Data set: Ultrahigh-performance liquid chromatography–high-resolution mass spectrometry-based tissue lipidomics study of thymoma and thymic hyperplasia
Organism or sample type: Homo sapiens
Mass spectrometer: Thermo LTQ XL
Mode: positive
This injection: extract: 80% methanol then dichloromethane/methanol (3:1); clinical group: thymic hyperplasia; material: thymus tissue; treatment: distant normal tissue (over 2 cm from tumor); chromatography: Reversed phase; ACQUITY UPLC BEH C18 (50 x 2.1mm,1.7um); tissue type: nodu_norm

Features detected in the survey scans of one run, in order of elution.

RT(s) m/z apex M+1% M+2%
1010 893.697 9.1e3 - -
1010 959.888 8.6e3 - -
1010 780.708 7.6e3 - -
1010 806.726 7.2e3 - -
1010 865.759 6.0e3 - -
1010 755.455 4.8e3 - -
1011 901.847 2.6e4 - -
1011 916.806 1.4e4 - -
1011 849.737 1.2e4 - -
1011 848.702 9.9e3 - -
1011 265.144 8.6e3 - -
1011 401.373 7.9e3 - -
1011 328.285 6.4e3 - -
1012 890.816 1.8e4 - -
1012 900.701 1.2e4 - -
1012 875.949 8.8e3 - -
1012 430.416 7.6e3 - -
1013 832.738 5.1e3 - -
1014 384.335 3.0e4 22 -
1014 601.474 1.3e4 - -
1014 874.961 1.0e4 - -
1014 978.847 8.2e3 62 -
1014 959.879 7.4e3 - -
1014 919.814 7.3e3 - -
1014 575.469 5.8e3 - -
1014 844.687 5.6e3 - -
1015 952.831 4.1e4 60 -
1015 914.815 3.1e4 52 -
1015 360.362 8.5e3 - -
1015 268.076 8.3e3 - -
1015 618.449 7.7e3 - -
1015 943.849 7.7e3 - -
1015 471.414 5.7e3 - -
1015 114.091 5.5e3 - -
1015 919.717 4.5e3 - -
1016 916.830 3.5e4 57 -
1016 893.755 8.1e3 - -
1016 867.741 6.4e3 - -
1017 429.417 1.0e4 - -
1017 841.725 5.7e3 - -
1017 267.983 3.8e3 - -
1017 385.362 8.0e3 - -
1017 275.278 6.0e3 - -
1017 457.400 5.8e3 - -
1017 486.470 5.4e3 - -
1018 385.342 7.4e3 - -
1018 152.070 5.7e3 - -
1018 141.113 5.7e3 - -
1018 894.703 4.6e3 - -
1018 250.972 3.9e3 - -
1019 125.986 5.6e3 - -
1020 190.881 4.1e3 - -
1021 876.890 3.8e4 44 25
1021 103.094 5.9e3 - -
1022 200.143 2.2e4 - -
1022 442.400 2.0e4 - -
1022 946.841 1.2e4 - -
1022 219.454 1.2e4 - -
1022 876.522 9.4e3 107 -
1022 876.537 8.5e3 117 -
1022 876.555 8.0e3 79 -
1022 200.148 7.2e3 - -
1022 241.583 6.8e3 - -
1022 368.425 6.6e3 - -
1022 334.112 6.1e3 - -
1023 903.792 4.1e4 51 -
1023 100.650 3.5e4 - -
1023 905.857 3.2e4 - -
1023 219.204 2.5e4 - -
1023 103.205 2.4e4 - -
1023 933.855 1.7e4 - -
1023 225.707 1.5e4 26 -
1023 384.370 1.2e4 - -
1023 945.868 8.3e3 - -
1023 225.958 7.8e3 - -
1023 920.851 7.3e3 - -
1023 212.700 6.1e3 - -
1023 200.094 5.6e3 - -
1024 855.742 4.4e4 53 13
1024 384.357 2.7e4 - -
1024 871.717 1.9e4 55 -
1024 384.331 1.3e4 - -
1024 858.792 1.2e4 - -
1024 384.324 9.9e3 - -
1024 338.333 9.8e3 - -
1024 1047.869 9.6e3 76 -
1024 339.336 8.9e3 - -
1024 601.484 6.8e3 - -
1024 315.536 6.4e3 - -
1024 224.956 5.9e3 - -
1024 793.091 5.8e3 - -
1024 287.074 5.4e3 - -
1024 908.841 5.1e3 - -
1024 158.081 4.9e3 - -
1025 954.847 2.6e4 59 -
1025 200.145 2.4e4 - -
1025 103.429 2.2e4 - -
1025 876.669 1.8e4 79 -
1025 902.909 1.6e4 47 -
1025 859.792 1.3e4 - -
1025 920.827 1.1e4 44 -
1025 919.826 6.8e3 - -
1025 1074.891 5.5e3 - -
1025 283.839 5.4e3 - -
1026 198.273 2.7e4 - -
1026 930.824 1.5e4 - -
1026 892.835 8.8e3 - -
1026 980.864 7.4e3 - -
1027 832.776 1.0e4 - -
1027 444.399 8.2e3 - -
1027 720.552 6.9e3 - -
1027 279.094 5.1e3 - -
1027 267.983 4.9e3 - -
1028 840.793 8.2e3 - -
1028 385.340 7.7e3 - -
1028 876.979 6.5e3 - -
1028 603.479 5.3e3 - -
1028 896.769 3.9e3 - -
1028 1142.291 3.1e3 - -
1028 947.845 9.4e3 - -
1029 933.787 9.1e3 - -
1029 604.502 4.7e3 - -
1030 838.786 4.3e4 - -
1030 916.830 3.0e4 - -
1031 198.274 2.2e4 - -
1031 944.861 9.1e3 87 -
1031 429.391 7.8e3 - -
1031 874.814 7.4e3 - -
1031 834.791 7.2e3 - -
1031 238.095 6.1e3 - -
1031 942.847 3.6e3 - -
1032 918.846 2.1e4 79 -
1032 384.369 1.2e4 - -
1032 384.324 1.1e4 - -
1032 905.758 8.2e3 - -
1032 384.376 7.0e3 - -
1032 860.806 6.0e3 - -
1032 780.707 4.4e3 - -
1032 869.699 3.3e3 - -
1033 839.789 2.5e4 - -
1033 198.275 1.9e4 - -
1033 895.770 4.7e3 - -
1033 869.756 3.8e3 - -
1033 1073.888 3.5e3 - -
1033 961.897 3.0e3 - -
1033 133.105 2.8e3 - -
1034 200.137 5.8e3 - -
1034 603.501 5.0e3 - -
1034 384.387 5.0e3 - -
1034 109.076 3.8e3 - -
1034 429.340 3.8e3 - -
1035 384.312 6.9e3 - -
1035 386.360 5.4e3 - -
1035 151.096 4.5e3 - -
1036 194.118 3.4e3 - -
1036 765.578 3.2e3 - -
1037 905.871 1.1e4 - -
1037 951.775 6.4e3 - -
1037 904.741 4.0e3 - -
1037 337.329 3.4e3 - -
1037 302.306 3.0e3 - -
1038 103.429 2.2e4 - -
1038 675.674 4.4e3 - -
1038 985.897 3.7e3 - -
1038 172.064 3.4e3 - -
1039 956.862 3.2e4 68 -
1039 100.762 2.5e4 - -
1039 103.653 1.4e4 - -
1039 103.541 6.5e3 - -
1039 161.071 3.6e3 - -
1039 1075.900 2.5e3 - -
1040 958.879 4.0e4 53 -
1040 883.772 2.5e4 42 20
1040 899.745 1.5e4 63 -
1040 935.801 9.5e3 67 -
1040 878.862 7.0e3 - -
1040 195.123 6.4e3 - -
1040 952.780 4.7e3 - -
1040 982.879 4.7e3 - -
1040 339.336 4.7e3 - -
1040 158.964 4.5e3 - -
1040 480.415 4.5e3 - -
1040 226.211 4.4e3 - -
1040 886.822 4.4e3 - -
1040 948.860 3.8e3 - -
1040 158.118 2.9e3 - -
1040 214.180 2.9e3 - -
1040 858.762 2.9e3 - -
1040 414.358 2.6e3 - -
1041 853.804 3.5e4 - -
1041 835.794 3.0e3 - -
1041 178.037 2.8e3 - -
1043 338.332 9.2e3 - -
1043 860.805 6.1e3 - -
1043 144.065 4.3e3 - -
1043 359.011 3.7e3 - -
1043 156.138 2.6e3 - -
1044 198.271 1.5e4 - -
1044 854.807 9.7e3 - -
1044 927.766 6.6e3 39 -
1044 315.539 4.9e3 - -
1044 194.060 4.5e3 - -
1044 384.298 4.1e3 - -
1044 429.379 4.0e3 - -
1044 146.081 3.8e3 - -
1044 425.374 3.2e3 - -
1044 300.202 2.9e3 - -
1044 384.380 8.0e3 - -
1044 198.192 3.6e3 - -
1044 296.258 3.4e3 - -
1044 198.355 3.0e3 - -
1044 466.400 2.7e3 - -
1045 384.338 1.8e4 - -
1045 338.317 3.9e3 - -
1045 857.758 3.1e3 - -
1046 892.832 1.9e4 80 17
1046 823.765 5.7e3 - -
1046 862.822 4.7e3 69 -
1046 792.708 2.7e3 - -
1047 866.817 1.3e4 65 -
1047 429.472 5.6e3 - -
1047 158.118 4.2e3 - -
1047 780.709 2.8e3 - -
1047 888.835 2.7e3 - -
1048 836.804 4.4e3 - -
1048 200.150 2.8e3 - -
1048 303.289 2.7e3 - -
1049 200.145 9.6e3 - -
1049 384.316 6.2e3 - -
1049 111.055 3.8e3 - -
1049 720.552 3.0e3 - -
1049 795.726 2.6e3 - -
1050 384.388 4.5e3 - -
1050 435.325 2.9e3 - -
1051 384.335 3.1e4 - -
1051 406.338 3.1e3 - -
1052 241.580 2.9e3 - -
1052 174.055 2.9e3 - -
1054 384.325 9.4e3 - -
1054 429.373 6.6e3 - -
1054 407.339 3.8e3 - -
1054 338.321 3.8e3 - -
1054 284.331 2.9e3 - -
1055 880.832 3.8e4 53 19
1055 937.817 7.1e3 79 -
1055 985.896 5.4e3 - -
1055 429.432 4.1e3 - -
1055 1047.797 3.1e3 - -
1055 901.760 2.9e3 - -
1055 186.149 2.7e3 - -
1056 911.803 5.9e3 67 -
1056 429.463 5.7e3 - -
1056 885.789 4.7e3 - -
1056 962.901 4.0e3 - -
1056 923.757 3.8e3 - -
1056 909.801 3.5e3 - -
1056 105.069 3.1e3 - -
1056 144.065 2.8e3 - -
1057 197.128 3.4e3 - -
1057 256.176 3.1e3 - -
1057 118.122 3.0e3 - -
1057 146.117 2.8e3 - -
1057 142.050 2.7e3 - -
1057 809.741 2.7e3 - -
1058 429.392 1.1e4 - -
1058 984.893 7.0e3 - -
1058 436.349 3.9e3 - -
1058 384.299 3.8e3 - -
1058 890.853 3.5e3 - -
1058 180.081 3.3e3 - -
1058 310.311 3.2e3 - -
1058 927.779 3.0e3 - -
1058 821.740 2.8e3 - -
1059 920.862 1.6e4 - -
1059 198.274 1.3e4 - -
1059 139.050 4.3e3 - -
1059 966.287 4.0e3 - -
1059 267.983 3.8e3 - -
1059 618.425 3.5e3 - -
1059 615.573 3.2e3 - -
1059 241.574 3.0e3 - -
1059 315.525 2.7e3 - -
1059 806.724 2.6e3 - -
1059 294.577 2.5e3 - -
1060 384.337 2.5e4 - -
1060 894.847 1.2e4 - -
1060 339.329 3.2e3 - -
1060 270.316 3.0e3 - -
1060 656.582 2.9e3 - -
1060 419.316 2.9e3 - -
1061 389.396 3.9e3 - -
1061 430.421 3.5e3 - -
1061 972.897 2.8e3 - -
1062 198.270 1.2e4 - -
1062 921.865 1.2e4 - -
1062 191.086 3.1e3 - -
1062 103.094 3.0e3 - -
1062 684.201 2.8e3 - -
1062 360.313 2.6e3 - -
1063 946.877 1.0e4 65 -
1063 340.348 3.0e3 - -
1063 433.241 2.7e3 - -
1064 385.359 8.6e3 - -
1064 895.851 7.4e3 - -
1064 384.391 4.9e3 - -
1065 406.338 4.8e3 - -
1065 386.359 4.1e3 - -
1065 864.838 3.6e3 - -
1065 430.398 3.2e3 - -
1065 257.223 2.9e3 - -
1065 200.165 2.9e3 - -
1065 873.771 2.6e3 - -
1066 129.102 2.9e3 - -
1067 188.128 2.6e3 - -
1068 961.897 2.1e4 - -
1068 987.913 6.1e3 - -
1068 113.071 2.8e3 - -
1069 936.891 8.7e3 - -
1069 955.808 3.4e3 - -
1070 908.863 3.0e4 51 -
1070 934.878 2.7e4 - -
1070 429.374 8.3e3 - -
1071 483.451 2.9e3 - -
1071 939.834 2.8e3 90 -
1072 645.093 5.0e3 - -
1072 913.818 4.0e3 - -
1074 200.149 8.5e3 - -
1074 198.355 2.7e3 - -
1075 198.193 2.8e3 - -
